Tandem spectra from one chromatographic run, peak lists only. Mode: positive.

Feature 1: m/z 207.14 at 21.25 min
peak_mz;abundance [%]
188.9301;41
178.8790;12
176.9724;5
173.9259;6
165.0381;13
163.0073;8
161.0880;6
150.9656;100
147.0627;7
145.0187;36
132.9843;57
130.8909;6
129.0514;6
88.9099;32

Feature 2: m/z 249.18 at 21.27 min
peak_mz;abundance [%]
231.0358;100
216.7614;17
212.9961;3
206.9907;4
205.0995;5
202.8934;13
193.0471;3
190.9776;4
189.0396;11
172.9588;3
133.0845;2

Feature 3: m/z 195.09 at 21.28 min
peak_mz;abundance [%]
178.0664;2
176.9447;35
162.7962;100
161.9618;5
152.8875;4
150.9885;7
148.9739;8
146.8487;3
137.9076;44
136.0403;4
135.0884;5
132.9929;16
107.0486;5
88.9963;11

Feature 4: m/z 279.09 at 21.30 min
peak_mz;abundance [%]
261.1204;12
246.8745;45
233.0362;13
222.9046;8
220.9318;5
218.9073;4
204.7769;100
204.1231;5
200.8792;62
181.1056;2
177.0724;2
148.8497;61
80.9268;3

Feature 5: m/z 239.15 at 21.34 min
peak_mz;abundance [%]
223.8627;14
222.1705;12
220.9642;61
210.9353;17
208.9296;17
206.9567;100
195.0994;29
193.0403;30
182.0491;22
177.0173;14
171.1261;11
133.0259;66
90.9167;25
88.8957;23

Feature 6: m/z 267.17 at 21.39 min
peak_mz;abundance [%]
250.7798;10
250.0110;13
249.0152;70
236.8766;10
234.9653;67
231.0739;12
225.0042;10
222.9512;11
220.9324;40
210.9558;100
208.9668;18
207.0704;14
154.9061;30
98.8588;32

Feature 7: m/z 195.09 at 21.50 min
peak_mz;abundance [%]
176.9112;89
167.1263;5
158.9131;4
151.0565;17
149.0181;12
139.0834;10
137.9353;100
135.0063;10
132.9639;30
125.1103;9
123.0328;7
121.0710;8
106.9798;5
88.9351;34

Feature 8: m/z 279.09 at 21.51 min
peak_mz;abundance [%]
261.0469;9
246.9716;41
237.1128;2
232.9217;7
222.9587;9
220.9656;2
204.7593;100
203.8753;7
200.8491;73
148.8610;67

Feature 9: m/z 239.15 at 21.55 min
peak_mz;abundance [%]
220.9854;100
209.0645;7
207.0476;88
202.8669;23
197.1834;10
195.0792;21
192.9709;16
191.8628;7
182.1315;41
177.0170;9
133.1322;52
125.0992;15
88.9298;21
78.0781;12

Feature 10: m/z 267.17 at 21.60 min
peak_mz;abundance [%]
249.0811;100
238.8874;15
234.9527;84
221.1008;43
211.0105;85
208.9759;12
206.9501;27
189.1363;21
182.0735;16
171.2061;14
154.9208;15
148.9151;12
133.1332;15
98.8581;39

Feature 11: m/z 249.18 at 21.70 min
peak_mz;abundance [%]
231.0276;100
216.8544;20
213.0391;6
207.1537;3
202.9727;11
192.9861;6
191.0435;4
188.9160;13
187.0435;3
175.1640;5
173.0616;5
167.0712;3
164.9739;3
132.9709;5

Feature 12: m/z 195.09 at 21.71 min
peak_mz;abundance [%]
176.9856;100
166.9256;7
151.0592;13
149.1178;19
139.0631;8
137.9720;61
137.0941;6
135.0071;18
133.0893;41
121.0978;6
116.8995;6
96.9611;6
88.9925;15
80.9105;15

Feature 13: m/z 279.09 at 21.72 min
peak_mz;abundance [%]
261.3007;3
260.7539;9
247.0296;42
233.0619;11
222.9584;3
218.8978;2
204.7758;100
203.9884;6
200.9012;64
148.8095;71

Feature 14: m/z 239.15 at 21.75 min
peak_mz;abundance [%]
221.0708;72
208.8976;18
206.9520;100
203.1135;9
194.9216;17
193.0876;8
181.8413;27
178.9009;14
176.8919;28
164.9814;8
132.9203;46
109.0564;10
90.9508;8
88.9980;28

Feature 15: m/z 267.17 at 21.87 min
peak_mz;abundance [%]
251.0050;19
249.1399;100
239.0428;13
234.9834;56
231.0565;49
224.9522;10
220.7819;34
210.8816;80
208.9467;19
207.0727;11
198.9431;10
188.8674;17
188.1238;15
161.0676;10

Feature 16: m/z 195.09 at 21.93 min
peak_mz;abundance [%]
180.8684;2
176.9904;32
162.7944;100
153.0538;3
151.1466;3
149.0506;6
137.9203;27
136.9539;3
133.0402;3
130.9514;3
80.9383;4

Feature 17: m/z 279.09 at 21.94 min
peak_mz;abundance [%]
261.0004;11
246.9470;41
237.0141;2
233.0569;7
222.9138;7
204.8442;100
204.0801;9
200.8475;78
80.8803;3

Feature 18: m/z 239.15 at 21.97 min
peak_mz;abundance [%]
221.0824;82
206.8886;100
203.0546;39
195.1196;24
192.9669;19
191.0047;13
181.9832;54
180.9328;13
179.0585;19
176.9832;13
170.9453;14
132.9830;78
88.9711;25
77.9482;16

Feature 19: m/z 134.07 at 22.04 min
peak_mz;abundance [%]
119.8699;9
115.8855;100
100.8927;74
89.0000;6
88.0000;4
73.9849;27

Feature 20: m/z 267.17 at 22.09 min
peak_mz;abundance [%]
250.8658;13
249.7968;10
248.9734;79
238.9342;20
234.7991;39
231.0659;22
225.0138;16
221.0226;14
210.9721;100
208.8774;13
203.1356;9
179.1502;9
165.0832;9
98.8681;27

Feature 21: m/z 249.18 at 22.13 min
peak_mz;abundance [%]
231.0342;100
216.8181;23
213.0300;6
207.1141;4
204.9888;6
202.9848;11
193.0070;4
191.0889;5
189.0347;10
187.0394;3
173.1010;3
160.9672;4
150.9770;3
146.9637;4

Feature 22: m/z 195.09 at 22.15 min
peak_mz;abundance [%]
180.0558;3
177.0269;31
167.0198;5
162.8024;100
161.8184;5
150.9615;7
150.0535;3
148.9249;10
137.9392;38
134.9887;4
132.9225;11
130.8546;5
120.9140;4
88.8767;10

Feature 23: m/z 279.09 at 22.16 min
peak_mz;abundance [%]
261.0264;12
246.9375;32
233.1645;8
222.9865;6
221.0243;4
218.9976;3
204.7836;100
200.9284;59
148.9108;75
80.8684;3

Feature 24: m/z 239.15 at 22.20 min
peak_mz;abundance [%]
221.0776;83
207.0565;100
196.9897;8
195.0221;12
192.8696;11
182.0341;37
177.1317;9
162.9521;18
151.0101;24
137.1456;6
133.0321;48
127.1483;11
90.9209;26
89.0199;24

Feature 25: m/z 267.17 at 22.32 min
peak_mz;abundance [%]
251.0781;11
250.0354;9
249.0356;100
237.0121;18
235.0729;30
225.2069;8
221.0489;41
211.0015;67
206.9689;9
197.0343;9
183.1238;10
160.8974;9
155.0300;38
141.8272;8

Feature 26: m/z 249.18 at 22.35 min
peak_mz;abundance [%]
231.0370;100
216.8355;18
213.0497;7
207.0836;6
205.1208;3
202.8809;14
193.0178;3
189.1240;4
186.9446;3
174.9167;5
173.0623;3
160.9242;3

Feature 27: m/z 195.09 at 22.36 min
peak_mz;abundance [%]
177.0136;100
167.0672;9
152.8921;12
150.9647;15
148.9936;25
138.8170;13
137.9747;96
134.9606;9
133.0030;41
127.0440;5
123.1223;6
109.9853;5
107.0220;6
88.9197;60

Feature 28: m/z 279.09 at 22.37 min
peak_mz;abundance [%]
261.1317;8
249.2232;2
246.9396;39
243.0851;4
236.9051;3
232.8784;12
222.9993;4
220.9418;3
218.8277;5
210.7854;3
206.8607;2
204.8103;100
200.9112;93
148.8316;63

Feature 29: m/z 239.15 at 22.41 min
peak_mz;abundance [%]
220.9631;100
208.9364;17
206.8138;81
203.2407;14
197.0046;29
195.0827;38
193.1368;12
182.0799;40
179.0229;19
171.0457;14
166.8114;10
132.9171;56
90.9811;15
88.9523;14

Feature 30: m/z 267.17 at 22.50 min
peak_mz;abundance [%]
252.0427;14
249.0926;100
235.0454;63
231.0150;9
224.8866;16
220.9550;10
211.0427;69
209.0217;27
189.1089;13
185.1060;9
163.0158;11
154.8198;46
116.0806;9
98.8700;28

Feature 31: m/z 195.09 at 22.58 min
peak_mz;abundance [%]
178.0355;4
176.9772;56
166.9749;9
152.0130;7
150.9145;11
148.9663;20
137.8939;100
135.0629;32
133.0078;31
130.8879;11
117.1266;3
106.8956;5
98.9587;3

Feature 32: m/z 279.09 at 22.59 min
peak_mz;abundance [%]
260.9645;7
246.9636;33
234.7912;2
233.1341;9
222.8726;7
210.8920;2
204.7766;100
204.0059;3
200.9206;53
148.8363;67

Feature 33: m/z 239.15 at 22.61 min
peak_mz;abundance [%]
221.0153;100
206.8716;64
197.1667;12
195.0256;22
193.0514;23
181.9513;38
178.9845;9
177.1059;23
151.0130;12
139.0093;7
132.9136;65
119.0684;8
88.9360;23
77.8956;8

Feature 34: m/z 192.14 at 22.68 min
peak_mz;abundance [%]
174.9380;2
173.9740;100
164.0949;4
159.8951;10
156.0652;8
118.8826;18
115.9641;3

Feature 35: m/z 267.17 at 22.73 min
peak_mz;abundance [%]
249.8485;15
249.0875;95
238.9253;38
235.0662;53
221.1083;25
213.0939;9
210.9271;100
209.0429;8
207.1181;13
193.0701;14
189.1738;14
165.0050;13
154.8467;20
98.8739;25

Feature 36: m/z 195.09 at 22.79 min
peak_mz;abundance [%]
177.9883;5
176.9000;78
166.8468;22
150.9926;13
149.0713;16
138.8725;6
138.0043;100
137.0274;9
134.8779;22
132.9708;35
116.8985;5
109.0309;12
96.9187;5
89.0112;33

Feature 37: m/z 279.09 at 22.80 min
peak_mz;abundance [%]
261.0251;12
251.1415;2
246.9583;38
243.0461;3
232.8538;7
210.9335;2
204.8268;100
200.8926;55
148.8783;57

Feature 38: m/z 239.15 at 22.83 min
peak_mz;abundance [%]
222.2752;7
221.0070;100
210.9907;11
207.0560;50
203.0469;11
195.0056;18
192.8881;10
182.0684;20
177.1530;11
170.9064;7
168.8716;11
133.0071;73
90.8937;12
88.9663;16

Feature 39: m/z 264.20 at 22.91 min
peak_mz;abundance [%]
247.2462;44
246.0291;76
231.8306;100
227.7413;10
222.1292;40
219.9053;11
219.0194;68
218.1111;21
208.1982;8
203.9464;16
190.9170;6
172.1663;10
163.1087;5
139.9231;12

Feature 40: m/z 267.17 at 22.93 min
peak_mz;abundance [%]
248.9473;100
239.1887;24
234.9168;62
231.0959;16
220.9590;36
217.1351;10
211.0359;48
206.9467;7
193.2031;17
155.0286;17
152.8737;8
144.8941;10
132.8881;19
98.8979;26

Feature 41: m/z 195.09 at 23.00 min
peak_mz;abundance [%]
178.0695;5
176.9693;73
166.9686;7
165.0124;4
162.8578;100
162.0937;4
151.0468;7
150.1519;6
148.9996;21
138.9037;6
137.8644;96
133.0203;23
120.8919;8
88.8748;37

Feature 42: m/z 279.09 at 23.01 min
peak_mz;abundance [%]
261.1639;6
251.2020;3
247.0366;26
243.0790;3
233.0781;4
220.8710;3
219.0746;3
204.7827;100
200.8916;66
148.9343;62

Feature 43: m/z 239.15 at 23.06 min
peak_mz;abundance [%]
220.9866;80
209.0483;10
206.9426;97
202.9267;12
194.9677;36
192.9980;20
182.8175;13
182.0596;41
179.0803;19
162.9834;16
157.1542;11
150.9197;14
132.9859;100
119.0072;12

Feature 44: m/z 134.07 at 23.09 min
peak_mz;abundance [%]
119.9470;7
101.9462;100
89.0327;9
79.9167;3
79.0419;4

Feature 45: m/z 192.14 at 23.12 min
peak_mz;abundance [%]
174.0085;100
164.0924;2
159.9028;12
155.9961;15
131.8833;2
118.9295;13
115.9840;3
98.0571;3

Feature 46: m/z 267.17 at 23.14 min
peak_mz;abundance [%]
249.9533;16
249.0867;100
239.0980;13
235.1118;59
225.0457;15
220.9214;35
210.9064;89
206.9490;18
199.2291;11
195.1663;15
192.8641;9
154.8305;32
123.0383;19
98.8611;23

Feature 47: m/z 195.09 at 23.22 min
peak_mz;abundance [%]
177.9951;4
177.0128;33
162.8062;100
153.0502;9
150.9895;4
148.8183;6
138.0419;35
135.0929;7
133.0363;11
126.8728;2
125.0410;4
88.9481;17

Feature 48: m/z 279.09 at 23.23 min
peak_mz;abundance [%]
261.1023;9
246.9909;37
237.1127;2
232.8921;9
222.9693;6
220.9060;2
219.0253;5
210.9043;4
204.7901;100
200.8906;68
148.8588;70

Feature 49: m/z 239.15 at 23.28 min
peak_mz;abundance [%]
220.9078;100
206.9419;90
203.0151;22
197.0350;16
195.0201;74
193.0877;40
190.8835;23
181.9766;55
181.1364;21
177.1741;40
132.9962;98
125.1526;14
90.9200;29
88.9105;38

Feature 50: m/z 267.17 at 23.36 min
peak_mz;abundance [%]
248.9435;100
234.9086;45
230.9750;16
225.1384;24
221.1247;3
210.8985;44
209.0953;7
206.9059;8
203.7956;4
189.0355;8
160.9386;3
157.0688;3
154.9637;23
146.9573;3

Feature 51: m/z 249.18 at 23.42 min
peak_mz;abundance [%]
231.0432;100
218.7886;2
216.9106;15
212.9442;5
207.1166;4
205.1141;3
203.0414;10
192.9585;3
190.9668;4
189.0064;14
174.9655;4
173.0658;2
133.1382;3

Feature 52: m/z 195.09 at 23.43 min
peak_mz;abundance [%]
177.9630;4
176.9026;100
176.1372;5
153.0422;7
150.9722;19
148.8966;10
139.1251;6
137.9416;89
135.0507;9
133.0537;48
130.8241;5
109.9532;4
106.9433;6
89.0080;36

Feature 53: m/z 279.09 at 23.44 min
peak_mz;abundance [%]
261.0935;9
246.8847;26
233.0154;7
222.9306;3
218.9894;3
204.7857;100
204.0708;4
200.9502;37
148.8792;56

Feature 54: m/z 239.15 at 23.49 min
peak_mz;abundance [%]
220.9438;100
206.9512;84
202.9742;15
197.0279;23
194.9502;31
192.9442;12
182.0213;43
178.8577;29
177.0750;22
164.8251;15
148.9336;8
132.8940;69
124.8833;8
90.9280;26

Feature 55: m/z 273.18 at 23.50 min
peak_mz;abundance [%]
256.0312;8
255.1382;100
244.8729;10
240.8614;41
236.8606;4
227.0632;22
217.0779;6
215.9686;3
215.0206;20
213.1044;7
204.7657;67
180.7882;6
171.0001;5
153.1316;12

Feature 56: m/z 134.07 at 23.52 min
peak_mz;abundance [%]
119.8717;8
118.8852;4
101.9303;100
100.9521;21

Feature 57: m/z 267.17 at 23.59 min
peak_mz;abundance [%]
250.0173;23
248.8924;100
234.8696;60
230.9077;17
220.9660;9
217.0372;16
210.8966;78
209.0464;20
208.0074;9
177.2262;9
154.8801;28
118.9689;14
98.9753;26
94.9382;11

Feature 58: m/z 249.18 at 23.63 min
peak_mz;abundance [%]
231.0632;100
221.1096;3
216.7935;20
206.9459;2
205.1093;2
203.0403;11
193.1248;8
191.0232;3
189.0866;13
187.0072;4
174.9651;4
173.0323;4
165.0880;2
161.0456;6

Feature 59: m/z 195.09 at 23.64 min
peak_mz;abundance [%]
176.9988;24
162.8127;100
153.1400;3
151.1535;4
148.8105;6
137.9607;31
135.0220;4
133.0450;14
130.9555;3
107.0393;2
88.9130;14

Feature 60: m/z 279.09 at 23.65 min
peak_mz;abundance [%]
261.0331;7
246.9568;28
246.2838;2
232.9630;6
222.9797;5
221.0139;2
218.9214;3
210.8721;5
204.7711;100
203.8814;2
200.9219;35
181.0155;2
148.8434;73

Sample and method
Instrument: LTQ Orbitrap XL
Preparation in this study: LC-HRMS/MS on LTQ Orbitrap XL, positive electrospray ionization mode.
Study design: Non-target screening of polar organic contaminants in Swiss wastewater effluent using high resolution MS/MS.
This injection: material: wastewater effluent; method: positive mode, LTQ Orbitrap XL
Dataset: Characterising Swiss Wastewater with HR-MS/MS 2014
Keywords: Wastewater effluent
